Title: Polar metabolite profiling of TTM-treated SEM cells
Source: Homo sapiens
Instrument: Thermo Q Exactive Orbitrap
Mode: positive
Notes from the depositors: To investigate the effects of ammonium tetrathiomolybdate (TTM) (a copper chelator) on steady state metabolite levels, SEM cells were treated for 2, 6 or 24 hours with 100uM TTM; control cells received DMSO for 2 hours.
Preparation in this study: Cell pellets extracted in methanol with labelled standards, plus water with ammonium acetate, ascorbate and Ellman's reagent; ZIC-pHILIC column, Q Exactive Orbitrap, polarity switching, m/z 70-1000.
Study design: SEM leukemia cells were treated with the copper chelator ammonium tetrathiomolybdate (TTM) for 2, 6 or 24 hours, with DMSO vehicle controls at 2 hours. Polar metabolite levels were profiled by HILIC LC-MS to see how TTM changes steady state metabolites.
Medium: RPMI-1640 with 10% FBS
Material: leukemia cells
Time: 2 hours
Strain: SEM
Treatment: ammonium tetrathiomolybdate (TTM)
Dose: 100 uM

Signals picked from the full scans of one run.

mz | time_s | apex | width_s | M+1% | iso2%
183.077 | 502 | 6.8e5 | 15 | - | -
326.126 | 502 | 5.7e5 | 21 | - | -
263.124 | 502 | 4.3e5 | 17 | - | -
266.124 | 502 | 2.9e5 | 14 | - | -
277.112 | 502 | 2.4e5 | 21 | - | -
346.125 | 502 | 2.0e5 | 13 | - | -
340.104 | 502 | 1.9e5 | 20 | - | -
134.082 | 502 | 1.8e5 | 8 | - | -
72.045 | 502 | 1.8e5 | 10 | - | -
284.197 | 503 | 1.9e5 | 14 | - | -
213.051 | 503 | 1.8e5 | 12 | - | -
254.088 | 503 | 1.7e5 | 15 | - | -
285.109 | 504 | 6.2e5 | 40 | - | -
345.094 | 504 | 2.7e5 | 22 | - | -
191.103 | 504 | 2.5e5 | 24 | - | -
335.118 | 504 | 1.7e5 | 9 | - | -
404.120 | 505 | 3.6e5 | 56 | - | -
446.131 | 505 | 3.4e5 | 28 | - | -
321.130 | 505 | 2.6e5 | 66 | - | -
239.067 | 505 | 2.4e5 | 38 | - | -
382.116 | 505 | 1.8e5 | 9 | - | -
291.070 | 505 | 1.6e5 | 20 | - | -
370.115 | 505 | 1.5e5 | 9 | - | -
360.093 | 506 | 2.7e5 | 86 | - | -
189.051 | 506 | 1.9e5 | 6 | - | -
346.076 | 506 | 1.7e5 | 6 | - | -
228.051 | 507 | 5.0e5 | 29 | - | -
371.109 | 507 | 3.7e5 | 23 | - | -
257.086 | 507 | 3.5e5 | 17 | - | -
287.088 | 509 | 7.9e5 | 20 | - | -
260.088 | 509 | 5.1e5 | 16 | - | -
399.252 | 509 | 1.6e5 | 6 | - | -
116.144 | 509 | 1.3e5 | 8 | - | -
403.086 | 510 | 4.0e5 | 43 | - | -
305.107 | 510 | 2.7e5 | 37 | - | -
332.147 | 510 | 2.0e5 | 14 | - | -
178.123 | 510 | 1.8e5 | 17 | - | -
191.165 | 510 | 1.7e5 | 22 | - | -
328.115 | 511 | 1.7e5 | 7 | - | -
306.130 | 511 | 1.6e5 | 7 | - | -
